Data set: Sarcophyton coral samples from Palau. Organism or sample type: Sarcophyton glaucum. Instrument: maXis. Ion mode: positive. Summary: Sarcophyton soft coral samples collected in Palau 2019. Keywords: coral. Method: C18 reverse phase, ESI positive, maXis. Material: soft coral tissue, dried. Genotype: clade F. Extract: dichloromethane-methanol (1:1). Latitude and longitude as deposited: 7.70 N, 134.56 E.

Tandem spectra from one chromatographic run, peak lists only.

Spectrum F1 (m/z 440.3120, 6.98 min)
-----
- 124.0122 (1.6)
- 125.0210 (1.6)
- 149.0592 (1.4)
- 152.0465 (10.5)
- 166.0636 (3.0)
- 176.0877 (1.3)
- 194.0976 (2.2)
- 222.1303 (1.0)
- 236.1478 (1.4)
- 242.1092 (1.1)
- 264.1812 (1.1)
- 360.3155 (6.8)
- 361.3189 (1.5)
- 362.2953 (2.0)
- 376.3108 (20.2)
- 377.3146 (4.2)
- 425.2858 (2.0)
- 440.3115 (100.0)
-----

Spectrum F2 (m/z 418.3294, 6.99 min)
-----
- 108.0216 (12.7)
- 336.3176 (49.3)
- 337.3204 (11.9)
- 354.3286 (100.0)
- 355.3319 (23.5)
-----

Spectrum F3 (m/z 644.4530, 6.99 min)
-----
- 104.0804 (40.0)
- 105.0842 (1.9)
- 132.0786 (14.1)
- 264.2546 (4.8)
- 280.2511 (2.6)
- 500.4810 (2.3)
- 502.4954 (6.4)
- 503.5004 (2.0)
- 518.4906 (2.6)
- 520.5072 (5.6)
- 521.5103 (2.8)
- 641.4160 (3.9)
- 642.4186 (2.0)
- 644.4530 (100.0)
-----

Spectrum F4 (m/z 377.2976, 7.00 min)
-----
- 81.0408 (4.3)
- 95.0575 (8.6)
- 109.0387 (4.6)
- 109.0754 (3.6)
- 121.0765 (5.5)
- 123.0562 (77.9)
- 124.0600 (6.6)
- 135.0569 (6.6)
- 137.0742 (8.7)
- 161.1119 (4.7)
- 179.1236 (28.9)
- 261.2075 (5.0)
- 303.2208 (5.8)
- 321.2328 (68.6)
- 322.2357 (11.3)
- 335.2500 (4.9)
- 359.2868 (6.4)
- 377.2972 (100.0)
-----

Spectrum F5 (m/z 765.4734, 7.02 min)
-----
- 184.0549 (34.5)
- 301.2021 (1.6)
- 339.1842 (10.2)
- 340.1866 (2.4)
- 365.2011 (2.3)
- 396.2852 (4.6)
- 440.3144 (1.5)
- 448.2782 (2.5)
- 449.2621 (37.0)
- 450.2654 (10.6)
- 451.2742 (2.7)
- 485.2867 (1.7)
- 681.4146 (3.8)
- 682.4186 (2.2)
- 747.4636 (3.3)
- 748.4672 (2.3)
- 762.4246 (1.7)
- 765.4737 (100.0)
-----

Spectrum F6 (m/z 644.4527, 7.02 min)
-----
- 104.0803 (34.8)
- 132.0788 (15.1)
- 262.2422 (6.7)
- 264.2561 (23.2)
- 265.2592 (7.2)
- 280.2497 (9.0)
- 325.2038 (8.5)
- 339.1836 (14.5)
- 500.4786 (11.8)
- 502.4963 (34.8)
- 503.5021 (11.3)
- 518.4906 (11.2)
- 519.4955 (4.8)
- 520.5061 (31.8)
- 521.5079 (7.9)
- 641.4180 (26.8)
- 642.4220 (14.0)
- 644.4521 (100.0)
-----

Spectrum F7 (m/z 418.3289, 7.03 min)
-----
- 108.0221 (14.2)
- 310.2993 (5.1)
- 336.3177 (37.5)
- 337.3176 (9.4)
- 354.3280 (100.0)
- 355.3319 (18.5)
-----

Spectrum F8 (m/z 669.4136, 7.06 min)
-----
- 184.0546 (4.3)
- 337.1673 (1.5)
- 339.1849 (27.0)
- 340.1874 (6.2)
- 353.1998 (33.4)
- 354.2037 (9.5)
- 355.1804 (1.6)
- 355.2100 (1.5)
- 625.4214 (1.7)
- 651.3991 (3.6)
- 652.4055 (1.5)
- 667.3945 (3.4)
- 669.4133 (100.0)
-----

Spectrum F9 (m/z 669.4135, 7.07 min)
-----
- 184.0550 (1.8)
- 337.1696 (1.4)
- 339.1844 (27.4)
- 340.1883 (6.8)
- 353.2008 (32.3)
- 354.2036 (7.6)
- 355.2066 (1.4)
- 625.4240 (2.1)
- 651.4020 (2.7)
- 652.4094 (1.4)
- 667.4000 (2.2)
- 669.4137 (100.0)
-----

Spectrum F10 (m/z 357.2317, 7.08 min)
-----
- 105.0464 (9.5)
- 121.0778 (7.7)
- 131.0626 (13.8)
- 145.0772 (7.9)
- 157.0776 (8.4)
- 169.0809 (13.6)
- 181.0879 (7.2)
- 183.0960 (13.7)
- 197.1144 (8.0)
- 207.0961 (7.9)
- 213.1471 (10.7)
- 225.1123 (7.7)
- 253.1784 (9.7)
- 285.1328 (7.9)
- 297.1371 (6.3)
- 355.1793 (33.9)
- 355.2118 (23.5)
- 357.2315 (100.0)
-----

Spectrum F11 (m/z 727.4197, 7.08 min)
-----
- 109.0741 (1.6)
- 135.0926 (2.3)
- 159.0959 (1.6)
- 184.0545 (3.8)
- 339.1801 (2.3)
- 351.1874 (2.5)
- 353.2001 (1.4)
- 397.1922 (6.6)
- 411.2081 (5.4)
- 412.2097 (1.5)
- 667.3961 (11.6)
- 668.3988 (4.4)
- 669.4139 (5.7)
- 670.4191 (3.0)
- 685.3812 (2.4)
- 695.5029 (1.5)
- 725.4008 (1.7)
- 727.4202 (100.0)
-----

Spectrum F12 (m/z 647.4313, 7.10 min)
-----
- 173.1136 (28.2)
- 253.1804 (26.6)
- 264.2546 (80.6)
- 271.1940 (30.5)
- 280.2531 (31.2)
- 281.1770 (28.1)
- 299.1889 (42.9)
- 502.4935 (99.5)
- 503.4994 (38.5)
- 520.5057 (100.0)
- 521.5096 (41.2)
- 569.3982 (43.9)
- 579.3829 (27.0)
- 597.3901 (40.5)
- 629.4229 (27.7)
- 644.4461 (33.8)
- 645.4527 (32.8)
- 647.4324 (31.4)
-----

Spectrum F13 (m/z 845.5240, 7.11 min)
-----
- 121.0763 (9.3)
- 135.0956 (13.2)
- 184.0553 (13.2)
- 217.1799 (13.1)
- 387.2267 (13.3)
- 389.2402 (8.5)
- 415.2204 (9.1)
- 433.2313 (28.9)
- 434.2350 (14.1)
- 493.2578 (9.8)
- 510.3009 (10.2)
- 527.2941 (11.9)
- 528.2985 (23.2)
- 529.3087 (8.7)
- 531.2753 (11.6)
- 842.4934 (13.4)
- 843.5079 (100.0)
- 845.5179 (35.4)
-----

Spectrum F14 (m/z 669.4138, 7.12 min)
-----
- 339.1840 (22.2)
- 340.1882 (4.5)
- 353.2001 (35.2)
- 354.2045 (8.9)
- 355.2068 (2.0)
- 367.1844 (3.1)
- 625.4219 (2.9)
- 651.4022 (2.0)
- 667.3995 (4.6)
- 669.4131 (100.0)
-----

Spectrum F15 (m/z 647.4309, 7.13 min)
-----
- 147.0944 (33.7)
- 173.1126 (21.7)
- 183.0975 (22.5)
- 264.2550 (62.9)
- 271.1920 (22.6)
- 280.2527 (29.2)
- 281.1769 (32.5)
- 299.1891 (42.3)
- 329.2357 (28.5)
- 502.4957 (100.0)
- 503.5009 (26.6)
- 520.5051 (81.8)
- 521.5106 (32.5)
- 551.3878 (25.9)
- 569.3980 (42.4)
- 597.3952 (37.9)
- 629.4198 (22.1)
- 644.4391 (22.8)
-----

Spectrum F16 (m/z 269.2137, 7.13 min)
-----
- 81.0398 (30.8)
- 93.0427 (49.6)
- 105.0435 (56.2)
- 107.0593 (53.1)
- 119.0610 (73.2)
- 121.0768 (42.8)
- 131.0607 (37.2)
- 133.0775 (44.1)
- 135.0937 (28.6)
- 145.0780 (49.4)
- 147.0953 (99.3)
- 157.0784 (45.5)
- 159.0960 (91.0)
- 171.0970 (58.3)
- 173.1131 (62.5)
- 199.1298 (50.8)
- 213.1469 (57.3)
- 269.2130 (100.0)
-----

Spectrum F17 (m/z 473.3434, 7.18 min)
-----
- 69.0023 (58.1)
- 71.0550 (28.1)
- 85.0720 (56.7)
- 97.0011 (100.0)
- 103.0118 (31.0)
- 117.0299 (12.3)
- 145.0280 (46.8)
- 147.0956 (15.0)
- 157.0280 (27.5)
- 157.0783 (14.5)
- 173.0765 (12.9)
- 184.0552 (15.1)
- 187.0948 (17.5)
- 195.1560 (36.9)
- 412.2687 (15.8)
- 413.2803 (19.1)
- 453.3297 (16.0)
- 471.3302 (20.1)
-----

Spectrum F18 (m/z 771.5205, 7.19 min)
-----
- 184.0547 (33.1)
- 485.2840 (63.1)
- 486.2877 (18.7)
- 487.2909 (3.5)
- 771.5195 (100.0)
-----

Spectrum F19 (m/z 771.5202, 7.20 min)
-----
- 184.0544 (34.6)
- 485.2836 (78.2)
- 486.2872 (22.9)
- 487.2916 (4.3)
- 771.5197 (100.0)
-----

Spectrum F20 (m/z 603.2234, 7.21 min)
-----
- 482.2049 (6.1)
- 483.2121 (9.1)
- 497.1906 (4.8)
- 498.2025 (61.8)
- 499.2088 (69.3)
- 500.2137 (29.4)
- 501.2208 (12.5)
- 520.2063 (7.0)
- 525.1882 (5.3)
- 526.1964 (11.4)
- 527.2053 (86.3)
- 528.2081 (28.0)
- 529.2158 (15.8)
- 543.2003 (10.7)
- 544.2072 (14.1)
- 545.2120 (5.5)
- 548.2014 (5.6)
- 603.2233 (100.0)
-----

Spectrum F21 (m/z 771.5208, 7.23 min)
-----
- 184.0546 (81.5)
- 185.0587 (6.1)
- 467.2743 (6.9)
- 485.2845 (100.0)
- 486.2879 (36.0)
- 487.2922 (7.5)
- 768.5917 (4.6)
- 769.5042 (5.5)
- 771.5197 (80.7)
-----

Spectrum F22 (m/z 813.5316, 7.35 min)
-----
- 175.0546 (2.1)
- 184.0551 (19.8)
- 467.2747 (4.4)
- 483.2715 (1.5)
- 527.2955 (37.7)
- 528.3003 (13.4)
- 529.3021 (2.6)
- 753.5098 (4.6)
- 754.5079 (2.8)
- 759.5275 (1.6)
- 810.4941 (3.2)
- 811.5118 (8.2)
- 813.5312 (100.0)
-----

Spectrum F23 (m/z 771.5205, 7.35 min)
-----
- 184.0547 (100.0)
- 185.0586 (5.7)
- 485.2840 (19.0)
- 486.2893 (8.0)
- 768.5938 (5.0)
- 769.5054 (4.1)
- 771.5201 (14.5)
-----

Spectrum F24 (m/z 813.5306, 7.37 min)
-----
- 175.0543 (1.7)
- 184.0555 (18.5)
- 185.0586 (1.7)
- 467.2736 (3.3)
- 499.3572 (5.8)
- 500.3677 (2.0)
- 527.2958 (39.0)
- 528.2990 (12.8)
- 529.3031 (1.9)
- 753.5081 (4.7)
- 754.5155 (2.2)
- 810.4888 (3.6)
- 811.5046 (6.9)
- 813.5324 (100.0)
-----

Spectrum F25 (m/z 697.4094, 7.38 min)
-----
- 184.0559 (1.9)
- 339.1809 (5.9)
- 353.2016 (3.8)
- 367.1799 (13.8)
- 368.1838 (4.1)
- 369.1981 (1.8)
- 381.1976 (2.9)
- 397.1927 (1.7)
- 399.2060 (1.6)
- 593.3996 (2.9)
- 619.3734 (2.3)
- 637.3870 (28.3)
- 638.3888 (11.3)
- 639.3942 (3.9)
- 641.4204 (1.6)
- 657.4107 (2.3)
- 695.3962 (4.4)
- 697.4086 (100.0)
-----

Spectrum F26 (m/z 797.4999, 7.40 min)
-----
- 184.0544 (25.3)
- 353.2006 (8.2)
- 354.2039 (2.2)
- 465.2572 (3.2)
- 467.2727 (54.4)
- 468.2761 (16.8)
- 469.2792 (2.7)
- 795.4832 (3.9)
- 797.4996 (100.0)
-----

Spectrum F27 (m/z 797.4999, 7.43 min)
-----
- 184.0548 (60.5)
- 185.0586 (3.4)
- 353.2011 (11.5)
- 354.2060 (2.5)
- 465.2568 (9.2)
- 466.2613 (3.2)
- 467.2729 (62.1)
- 468.2756 (19.1)
- 469.2804 (2.9)
- 795.4810 (9.0)
- 797.4988 (100.0)
-----

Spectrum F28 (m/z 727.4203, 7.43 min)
-----
- 184.0550 (6.1)
- 337.1690 (6.5)
- 353.2000 (22.5)
- 354.2023 (6.2)
- 367.1805 (5.8)
- 397.1920 (100.0)
- 398.1973 (26.4)
- 399.2024 (4.8)
- 424.3152 (6.0)
- 665.3749 (5.4)
- 666.3895 (4.1)
- 669.4136 (4.2)
- 725.4034 (24.8)
- 727.4202 (56.7)
-----

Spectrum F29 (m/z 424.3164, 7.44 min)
-----
- 109.0242 (1.0)
- 136.0502 (6.1)
- 137.0550 (1.0)
- 150.0676 (5.0)
- 178.1007 (2.1)
- 206.1347 (1.1)
- 220.1510 (2.7)
- 248.1831 (1.5)
- 276.2186 (1.1)
- 290.2326 (1.3)
- 346.2994 (1.6)
- 360.3152 (14.6)
- 361.3188 (2.9)
- 362.3218 (0.8)
- 409.2911 (2.8)
- 422.3038 (0.7)
- 424.3163 (100.0)
-----

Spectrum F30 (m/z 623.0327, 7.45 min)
-----
- 289.9316 (4.1)
- 331.9456 (8.7)
- 351.9500 (6.8)
- 393.9637 (15.3)
- 413.9706 (8.8)
- 415.9666 (10.9)
- 455.9831 (14.2)
- 457.9795 (4.3)
- 475.9903 (15.1)
- 477.9851 (28.9)
- 540.0040 (74.5)
- 541.0068 (9.1)
- 558.0152 (24.6)
- 623.0320 (100.0)
-----
